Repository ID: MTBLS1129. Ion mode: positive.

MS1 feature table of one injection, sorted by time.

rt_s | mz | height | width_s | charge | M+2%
181 | 828.407 | 3.9e3 | 2 | 2 | -
181 | 604.297 | 3.7e3 | 4 | - | -
181 | 676.699 | 1.9e4 | 3 | 3 | -
181 | 743.913 | 1.3e4 | 2 | 2 | -
181 | 552.608 | 1.0e4 | 2 | 3 | -
181 | 691.327 | 6.8e3 | 4 | - | -
181 | 501.597 | 6.7e3 | 3 | - | -
181 | 508.929 | 5.5e3 | 2 | - | -
181 | 689.359 | 4.9e3 | 3 | - | -
181 | 517.512 | 4.9e3 | 2 | - | -
181 | 516.302 | 4.0e3 | 6 | - | -
181 | 662.322 | 3.9e3 | 4 | 2 | -
182 | 677.361 | 1.1e4 | 3 | - | -
182 | 508.529 | 1.0e4 | 3 | - | -
182 | 617.327 | 7.1e3 | 4 | 2 | -
182 | 482.554 | 6.4e3 | 2 | - | -
182 | 417.871 | 6.3e3 | 2 | 3 | -
182 | 408.250 | 6.3e3 | 2 | - | -
182 | 498.772 | 5.3e3 | 2 | - | -
182 | 627.308 | 5.3e3 | 3 | - | -
182 | 589.322 | 5.3e3 | 3 | - | -
182 | 393.227 | 5.2e3 | 2 | 3 | -
182 | 617.587 | 4.7e3 | 2 | - | -
182 | 613.336 | 4.4e3 | 2 | - | -
182 | 783.854 | 4.1e3 | 3 | 2 | -
182 | 169.048 | 4.1e3 | 3 | - | -
182 | 547.281 | 3.8e3 | 2 | - | -
182 | 488.268 | 1.3e4 | 3 | - | -
182 | 498.230 | 7.0e3 | 2 | 3 | -
182 | 523.304 | 6.2e3 | 4 | - | -
182 | 608.383 | 5.9e3 | 2 | - | -
182 | 652.355 | 5.5e3 | 2 | 3 | -
182 | 616.820 | 4.8e3 | 2 | - | -
182 | 523.630 | 4.5e3 | 2 | - | -
182 | 581.339 | 4.1e3 | 2 | - | -
182 | 925.506 | 4.0e3 | 3 | - | -
182 | 651.331 | 3.8e3 | 2 | - | -
182 | 501.941 | 1.3e4 | 2 | 3 | -
182 | 690.302 | 7.9e3 | 2 | - | -
182 | 760.880 | 7.4e3 | 2 | 2 | -
182 | 752.404 | 7.1e3 | 3 | 2 | -
182 | 553.956 | 5.9e3 | 3 | 3 | -
182 | 489.261 | 5.4e3 | 3 | - | -
182 | 547.767 | 5.2e3 | 2 | - | -
182 | 702.013 | 4.4e3 | 3 | - | -
182 | 463.268 | 4.2e3 | 5 | - | -
182 | 763.398 | 3.8e3 | 4 | - | -
183 | 454.010 | 8.9e3 | 2 | - | -
183 | 454.262 | 8.8e3 | 2 | - | -
183 | 605.353 | 8.6e3 | 3 | - | -
183 | 364.630 | 8.2e3 | 3 | - | -
183 | 620.010 | 5.5e3 | 3 | - | -
183 | 547.265 | 4.3e3 | 1 | - | -
183 | 605.009 | 7.8e3 | 3 | - | -
183 | 601.827 | 6.1e3 | 3 | - | -
183 | 663.359 | 4.4e3 | 2 | 3 | -
183 | 522.028 | 4.3e3 | 2 | - | -
183 | 605.679 | 4.1e3 | 3 | - | -
183 | 646.844 | 1.6e4 | 3 | 2 | -
183 | 527.762 | 6.8e3 | 2 | - | -
183 | 461.266 | 4.3e3 | 6 | - | -
184 | 532.917 | 1.3e4 | 2 | 3 | -
184 | 360.212 | 1.0e4 | 2 | - | -
184 | 628.670 | 7.7e3 | 3 | - | -
184 | 400.189 | 6.3e3 | 2 | - | -
184 | 798.866 | 6.1e3 | 2 | 2 | -
184 | 757.395 | 5.2e3 | 2 | 1 | -
184 | 318.182 | 4.8e3 | 2 | - | -
184 | 456.278 | 3.7e3 | 3 | - | -
184 | 719.376 | 9.6e3 | 3 | 3 | -
184 | 399.939 | 8.0e3 | 3 | 2 | -
184 | 543.347 | 6.9e3 | 2 | - | -
184 | 552.214 | 5.3e3 | 2 | 2 | -
184 | 579.840 | 4.1e3 | 2 | 2 | -
184 | 678.855 | 3.9e3 | 4 | 2 | -
184 | 640.984 | 3.7e3 | 3 | - | -
184 | 490.931 | 3.7e3 | 3 | - | -
184 | 539.790 | 1.8e4 | 3 | 1 | -
184 | 408.211 | 9.1e3 | 3 | - | -
184 | 720.048 | 7.1e3 | 2 | - | -
184 | 365.417 | 6.9e3 | 2 | 2 | -
184 | 729.826 | 6.5e3 | 2 | 2 | -
184 | 365.666 | 5.7e3 | 2 | - | -
184 | 540.541 | 5.2e3 | 2 | - | -
184 | 646.583 | 4.7e3 | 2 | 2 | -
184 | 712.925 | 4.5e3 | 2 | 2 | -
184 | 576.258 | 4.0e3 | 2 | 2 | -
184 | 674.347 | 3.7e3 | 3 | - | -
185 | 481.236 | 1.6e4 | 3 | 3 | -
185 | 502.774 | 1.3e4 | 3 | 2 | -
185 | 718.354 | 1.0e4 | 2 | 2 | -
185 | 443.772 | 6.8e3 | 2 | - | -
185 | 635.317 | 5.3e3 | 9 | - | -
185 | 525.734 | 4.9e3 | 3 | - | -
185 | 399.233 | 4.7e3 | 2 | - | -
185 | 484.244 | 4.5e3 | 2 | - | -
185 | 715.670 | 4.4e3 | 2 | 3 | -
185 | 573.306 | 4.2e3 | 4 | - | -
185 | 722.375 | 3.8e3 | 4 | - | -
185 | 255.942 | 1.1e4 | 4 | - | -
185 | 571.261 | 8.7e3 | 3 | 2 | -
185 | 542.791 | 7.9e3 | 3 | - | -
185 | 491.729 | 6.7e3 | 2 | - | -
185 | 590.234 | 6.5e3 | 2 | - | -
185 | 721.342 | 6.2e3 | 2 | 2 | -
185 | 640.646 | 5.5e3 | 3 | - | -
185 | 502.899 | 5.2e3 | 2 | - | -
185 | 393.824 | 4.2e3 | 2 | - | -
185 | 478.265 | 1.3e4 | 3 | 2 | -
185 | 940.483 | 1.3e4 | 2 | 2 | -
185 | 736.384 | 9.7e3 | 3 | - | -
185 | 466.244 | 8.7e3 | 3 | 2 | -
185 | 466.496 | 8.6e3 | 2 | - | -
185 | 736.875 | 8.6e3 | 2 | 2 | -
185 | 835.976 | 8.1e3 | 3 | - | -
185 | 639.351 | 7.6e3 | 2 | 2 | -
185 | 634.656 | 6.0e3 | 2 | 3 | -
185 | 471.500 | 5.4e3 | 3 | - | -
185 | 853.946 | 5.3e3 | 2 | 1 | -
185 | 480.238 | 5.0e3 | 2 | 2 | -
185 | 472.277 | 4.6e3 | 4 | - | -
185 | 488.281 | 4.6e3 | 2 | - | -
185 | 781.392 | 4.5e3 | 2 | - | -
185 | 637.316 | 4.4e3 | 4 | - | -
185 | 652.409 | 3.9e3 | 2 | - | -
185 | 420.856 | 3.7e3 | 2 | - | -
185 | 834.978 | 2.1e4 | 3 | 2 | -
185 | 569.637 | 1.2e4 | 3 | 3 | -
185 | 491.258 | 1.2e4 | 3 | - | -
185 | 819.433 | 1.1e4 | 3 | 1 | -
185 | 427.481 | 9.5e3 | 3 | 2 | -
185 | 427.731 | 7.8e3 | 3 | - | -
185 | 639.976 | 7.5e3 | 3 | 3 | -
185 | 614.680 | 6.0e3 | 2 | 3 | -
185 | 480.485 | 6.0e3 | 2 | 2 | -
185 | 854.460 | 5.7e3 | 3 | - | -
185 | 257.979 | 5.3e3 | 5 | - | -
185 | 344.252 | 4.6e3 | 4 | - | -
185 | 676.362 | 4.6e3 | 3 | - | -
185 | 625.108 | 4.5e3 | 2 | - | -
185 | 635.860 | 4.3e3 | 2 | - | -
185 | 229.152 | 3.8e3 | 2 | - | -
186 | 537.254 | 1.2e4 | 2 | - | -
186 | 389.691 | 7.6e3 | 3 | 2 | -
186 | 723.697 | 6.2e3 | 3 | - | -
186 | 654.637 | 4.3e3 | 2 | - | -
186 | 479.280 | 3.9e3 | 4 | 2 | -
186 | 724.027 | 3.9e3 | 3 | - | -
186 | 541.286 | 1.0e4 | 2 | - | -
186 | 551.947 | 9.2e3 | 3 | - | -
186 | 740.435 | 8.8e3 | 2 | 1 | -
186 | 723.036 | 8.4e3 | 2 | 3 | -
186 | 625.311 | 7.6e3 | 4 | 1 | -
186 | 570.302 | 4.8e3 | 4 | - | -
186 | 827.917 | 4.6e3 | 2 | - | -
186 | 762.399 | 4.5e3 | 3 | 1 | -
186 | 522.762 | 4.2e3 | 2 | - | -
186 | 628.854 | 4.1e3 | 3 | - | -
186 | 561.302 | 3.8e3 | 2 | - | -
186 | 624.827 | 6.5e3 | 2 | - | -
186 | 787.081 | 6.4e3 | 3 | 3 | -
186 | 522.510 | 6.1e3 | 2 | - | -
186 | 619.906 | 6.0e3 | 3 | - | -
186 | 611.828 | 4.7e3 | 2 | - | -
186 | 552.616 | 4.6e3 | 2 | - | -
186 | 313.152 | 4.5e3 | 2 | - | -
186 | 743.397 | 4.5e3 | 5 | - | -
186 | 774.377 | 4.4e3 | 3 | 2 | -
186 | 619.504 | 4.0e3 | 2 | - | -
186 | 620.306 | 3.7e3 | 3 | - | -
186 | 774.638 | 3.6e3 | 3 | - | -
187 | 600.350 | 1.2e4 | 3 | 2 | -
187 | 484.559 | 8.4e3 | 3 | 3 | -
187 | 492.226 | 7.7e3 | 3 | - | -
187 | 530.616 | 7.5e3 | 3 | 3 | -
187 | 509.861 | 7.3e3 | 3 | 3 | -
187 | 491.884 | 6.3e3 | 2 | 1 | -
187 | 492.554 | 6.1e3 | 2 | 3 | -
187 | 619.704 | 5.9e3 | 3 | - | -
187 | 803.369 | 5.7e3 | 2 | 2 | -
187 | 373.414 | 5.2e3 | 1 | - | -
187 | 642.895 | 4.7e3 | 2 | - | -
187 | 803.616 | 4.5e3 | 3 | - | -
187 | 804.851 | 3.8e3 | 2 | - | -
187 | 622.324 | 3.8e3 | 2 | - | -
187 | 243.206 | 1.9e4 | 3 | 1 | -
187 | 536.574 | 1.7e4 | 3 | 3 | -
187 | 745.314 | 1.7e4 | 3 | 2 | -
187 | 737.325 | 9.1e3 | 2 | 2 | -
187 | 795.422 | 7.2e3 | 3 | 2 | -
187 | 402.930 | 7.0e3 | 3 | - | -
187 | 787.091 | 6.9e3 | 2 | 3 | -
187 | 402.678 | 6.5e3 | 3 | 2 | -
187 | 764.285 | 5.3e3 | 3 | - | -
187 | 587.317 | 4.8e3 | 3 | 2 | -
187 | 639.814 | 4.7e3 | 3 | - | -
187 | 534.310 | 4.1e3 | 3 | - | -
187 | 506.521 | 8.9e3 | 2 | - | -
187 | 506.266 | 7.6e3 | 3 | 2 | -
187 | 624.298 | 5.8e3 | 3 | - | -
187 | 373.163 | 5.4e3 | 3 | 2 | -
187 | 556.327 | 4.6e3 | 6 | - | -
187 | 425.738 | 4.4e3 | 2 | - | -
187 | 689.348 | 4.3e3 | 3 | - | -
187 | 845.913 | 4.2e3 | 2 | 2 | -
187 | 485.230 | 4.0e3 | 3 | - | -
187 | 556.655 | 3.8e3 | 2 | - | -
187 | 586.343 | 3.8e3 | 3 | - | -
188 | 506.516 | 8.1e3 | 2 | - | -
188 | 408.211 | 6.6e3 | 4 | - | -
188 | 633.821 | 5.8e3 | 3 | - | -
188 | 245.090 | 5.3e3 | 3 | - | -
188 | 674.685 | 4.9e3 | 2 | 3 | -
188 | 636.374 | 4.4e3 | 3 | - | -
188 | 658.351 | 4.1e3 | 2 | - | -
188 | 535.811 | 3.9e3 | 3 | - | -
188 | 422.550 | 1.0e4 | 3 | 3 | -
188 | 501.284 | 7.6e3 | 2 | 3 | -
188 | 614.385 | 6.0e3 | 2 | - | -
188 | 231.907 | 4.8e3 | 15 | - | -
188 | 403.680 | 4.5e3 | 2 | - | -
188 | 544.294 | 4.3e3 | 2 | - | -
188 | 751.413 | 4.2e3 | 2 | - | -
188 | 537.906 | 4.4e3 | 2 | - | -
188 | 403.934 | 4.4e3 | 2 | - | -
188 | 585.845 | 4.4e3 | 3 | - | -
188 | 538.248 | 4.2e3 | 3 | - | -
189 | 273.166 | 1.1e4 | 3 | - | -
189 | 677.023 | 6.6e3 | 3 | 3 | -
189 | 561.777 | 4.8e3 | 3 | - | -
189 | 692.866 | 4.4e3 | 2 | 2 | -
189 | 377.251 | 1.3e4 | 3 | 2 | -
189 | 756.724 | 4.0e3 | 2 | 3 | -
189 | 414.747 | 3.9e3 | 2 | - | -
189 | 416.750 | 3.9e3 | 2 | - | -
189 | 562.289 | 3.7e3 | 2 | - | -
189 | 299.149 | 1.3e4 | 2 | 2 | -
189 | 581.322 | 1.2e4 | 2 | - | -
189 | 549.319 | 8.7e3 | 3 | 2 | -
189 | 229.142 | 8.7e3 | 5 | - | -
189 | 724.342 | 8.6e3 | 3 | 2 | -
189 | 239.088 | 6.4e3 | 3 | - | -
189 | 502.323 | 4.4e3 | 3 | - | -
189 | 513.531 | 3.9e3 | 2 | - | -
190 | 905.380 | 7.5e3 | 2 | 1 | -
190 | 520.769 | 7.4e3 | 3 | 2 | -
190 | 603.307 | 6.7e3 | 3 | - | -
190 | 217.107 | 5.2e3 | 3 | - | -
190 | 567.601 | 4.4e3 | 2 | 3 | -
190 | 616.246 | 4.3e3 | 3 | 3 | -
190 | 439.242 | 4.2e3 | 1 | - | -
190 | 757.385 | 4.1e3 | 2 | - | -
190 | 624.821 | 3.7e3 | 5 | - | -
190 | 541.244 | 1.9e4 | 2 | 3 | -
190 | 439.699 | 1.7e4 | 3 | 2 | -
190 | 598.285 | 1.2e4 | 3 | 2 | -
190 | 521.021 | 8.2e3 | 3 | - | -
190 | 293.471 | 7.6e3 | 2 | 3 | -
190 | 406.182 | 6.8e3 | 3 | - | -
190 | 406.437 | 6.4e3 | 3 | - | -
190 | 811.363 | 5.7e3 | 1 | 2 | -
190 | 694.022 | 5.1e3 | 3 | 3 | -
190 | 591.806 | 4.7e3 | 2 | - | -
190 | 394.873 | 4.5e3 | 3 | 3 | -
190 | 557.941 | 4.0e3 | 2 | - | -
190 | 466.270 | 3.9e3 | 2 | - | -
190 | 460.252 | 3.7e3 | 2 | - | -
190 | 358.712 | 7.8e3 | 2 | 2 | -
190 | 204.105 | 6.8e3 | 3 | - | -
190 | 716.422 | 4.8e3 | 2 | - | -
190 | 495.602 | 4.6e3 | 3 | 3 | -
190 | 709.355 | 4.4e3 | 2 | - | -
190 | 777.927 | 4.4e3 | 4 | - | -
190 | 560.766 | 4.2e3 | 3 | 2 | -
190 | 551.531 | 2.0e4 | 3 | 2 | -
190 | 847.430 | 1.9e4 | 2 | 2 | -
190 | 734.701 | 1.7e4 | 3 | 3 | -
190 | 551.279 | 1.6e4 | 3 | 2 | -
190 | 443.259 | 9.6e3 | 2 | 2 | -
190 | 577.941 | 9.2e3 | 3 | 3 | -
190 | 229.139 | 7.5e3 | 3 | - | -
190 | 535.620 | 7.4e3 | 2 | 3 | -
190 | 561.017 | 5.7e3 | 3 | - | -
190 | 257.975 | 5.4e3 | 3 | - | -
190 | 433.710 | 4.5e3 | 4 | - | -
190 | 746.393 | 4.0e3 | 4 | - | -
191 | 529.802 | 6.6e3 | 2 | 2 | -
191 | 318.183 | 5.3e3 | 3 | - | -
191 | 909.910 | 4.8e3 | 3 | 1 | -
191 | 464.284 | 1.4e4 | 3 | 2 | -
191 | 477.308 | 5.5e3 | 2 | 2 | -
191 | 777.419 | 4.4e3 | 6 | 1 | -
191 | 327.718 | 4.0e3 | 3 | - | -
191 | 863.610 | 5.8e3 | 3 | - | -
191 | 863.806 | 4.4e3 | 2 | - | -
191 | 304.211 | 4.2e3 | 2 | - | -
192 | 863.404 | 5.4e3 | 3 | - | -
192 | 672.847 | 5.1e3 | 3 | 2 | -
192 | 381.132 | 8.9e3 | 3 | - | -
192 | 566.516 | 7.7e3 | 3 | - | -
192 | 723.318 | 5.3e3 | 3 | 1 | -
192 | 745.284 | 5.3e3 | 3 | - | -
192 | 566.259 | 9.4e3 | 2 | 2 | -
192 | 458.209 | 6.9e3 | 3 | 2 | -
192 | 606.668 | 5.8e3 | 2 | 3 | -
193 | 286.227 | 1.9e4 | 2 | 2 | -
193 | 534.553 | 1.1e4 | 2 | - | -
193 | 534.299 | 8.6e3 | 2 | 2 | -
193 | 657.331 | 6.9e3 | 2 | 3 | -
193 | 712.063 | 5.4e3 | 2 | 3 | -
193 | 503.499 | 4.9e3 | 2 | - | -
193 | 670.984 | 4.7e3 | 3 | 3 | -
193 | 503.245 | 4.4e3 | 3 | 2 | -
193 | 215.092 | 3.7e3 | 20 | - | -
193 | 579.309 | 6.8e3 | 3 | 2 | -
193 | 854.418 | 6.5e3 | 2 | 1 | -
193 | 966.512 | 5.6e3 | 2 | 2 | -
193 | 789.415 | 5.3e3 | 2 | 2 | -
193 | 834.450 | 4.6e3 | 6 | 2 | -
193 | 581.642 | 1.5e4 | 3 | 3 | -
193 | 655.342 | 4.5e3 | 3 | 2 | -
194 | 255.945 | 1.2e4 | 14 | - | -
194 | 376.223 | 5.1e3 | 5 | - | -
194 | 429.251 | 6.8e3 | 2 | 2 | -
194 | 429.501 | 6.5e3 | 2 | - | -
194 | 572.000 | 6.4e3 | 3 | 3 | -
194 | 257.975 | 5.3e3 | 2 | - | -
194 | 717.864 | 1.3e4 | 2 | 2 | -
194 | 689.901 | 1.0e4 | 2 | 2 | -
194 | 589.325 | 1.0e4 | 2 | - | -
194 | 555.033 | 9.6e3 | 3 | - | -
194 | 843.607 | 6.2e3 | 3 | - | -
194 | 506.792 | 4.8e3 | 3 | 2 | -
194 | 843.806 | 4.4e3 | 3 | - | -
195 | 717.858 | 1.1e4 | 3 | 2 | -
195 | 739.704 | 1.0e4 | 3 | - | -
195 | 843.412 | 8.9e3 | 3 | - | -
195 | 739.371 | 8.8e3 | 3 | 3 | -
195 | 394.196 | 8.1e3 | 2 | - | -
195 | 554.785 | 8.0e3 | 3 | 2 | -
195 | 548.913 | 6.5e3 | 3 | 3 | -
195 | 843.209 | 6.4e3 | 3 | - | -
195 | 411.938 | 6.1e3 | 2 | 2 | -
195 | 627.367 | 3.7e3 | 3 | - | -
195 | 412.191 | 6.7e3 | 3 | - | -
195 | 239.966 | 6.6e3 | 5 | - | -
195 | 580.303 | 4.5e3 | 3 | - | -
195 | 657.389 | 1.1e4 | 3 | - | -
195 | 671.841 | 6.9e3 | 3 | 2 | -
195 | 710.868 | 5.9e3 | 3 | 2 | -
195 | 411.003 | 5.4e3 | 3 | - | -
195 | 257.979 | 5.3e3 | 5 | - | -
195 | 628.368 | 4.5e3 | 3 | - | -
195 | 937.960 | 3.9e3 | 2 | 2 | -
195 | 486.897 | 3.8e3 | 2 | 3 | -
196 | 450.040 | 1.2e4 | 3 | - | -
196 | 625.646 | 1.1e4 | 3 | 1 | -
196 | 339.046 | 9.1e3 | 3 | - | -
196 | 472.022 | 6.7e3 | 3 | - | -
196 | 348.173 | 6.4e3 | 2 | - | -
196 | 652.320 | 6.2e3 | 2 | 2 | -
196 | 626.309 | 6.2e3 | 3 | - | -
196 | 215.050 | 6.1e3 | 2 | - | -
196 | 682.336 | 6.1e3 | 4 | 2 | -
196 | 565.330 | 5.8e3 | 3 | 2 | -
196 | 679.365 | 5.8e3 | 2 | - | -
196 | 544.816 | 5.7e3 | 3 | 2 | -
196 | 673.856 | 5.1e3 | 3 | 2 | -
196 | 565.577 | 5.0e3 | 3 | - | -
196 | 285.131 | 4.2e3 | 2 | - | -
196 | 641.322 | 1.9e4 | 3 | 2 | -
196 | 427.885 | 1.5e4 | 2 | 3 | -
196 | 259.203 | 8.4e3 | 3 | - | -
196 | 563.807 | 7.0e3 | 2 | 2 | -
196 | 660.297 | 5.4e3 | 2 | 2 | -
196 | 561.630 | 1.0e4 | 3 | 3 | -
196 | 523.287 | 7.4e3 | 2 | 2 | -
196 | 449.201 | 7.4e3 | 3 | - | -
196 | 449.452 | 7.2e3 | 2 | - | -
196 | 598.595 | 5.7e3 | 2 | 3 | -
196 | 644.334 | 4.9e3 | 2 | - | -
196 | 449.696 | 4.5e3 | 2 | - | -
196 | 786.380 | 8.1e3 | 2 | 2 | -
196 | 606.299 | 5.1e3 | 4 | 3 | -
196 | 676.592 | 4.9e3 | 2 | 2 | -
197 | 553.782 | 1.1e4 | 3 | - | -
197 | 903.958 | 7.3e3 | 3 | 2 | -
197 | 666.371 | 4.1e3 | 2 | - | -
197 | 515.011 | 7.8e3 | 3 | 2 | -
197 | 514.760 | 6.8e3 | 3 | 2 | -
197 | 562.301 | 5.9e3 | 4 | - | -
197 | 686.009 | 5.7e3 | 3 | 3 | -
197 | 666.625 | 5.1e3 | 2 | - | -
197 | 644.352 | 4.6e3 | 2 | - | -
197 | 676.350 | 3.9e3 | 2 | 2 | -
197 | 641.813 | 8.9e3 | 2 | 2 | -
197 | 553.532 | 7.7e3 | 3 | 2 | -
197 | 239.969 | 6.3e3 | 3 | - | -
197 | 203.064 | 5.8e3 | 5 | - | -
197 | 257.975 | 5.1e3 | 4 | - | -
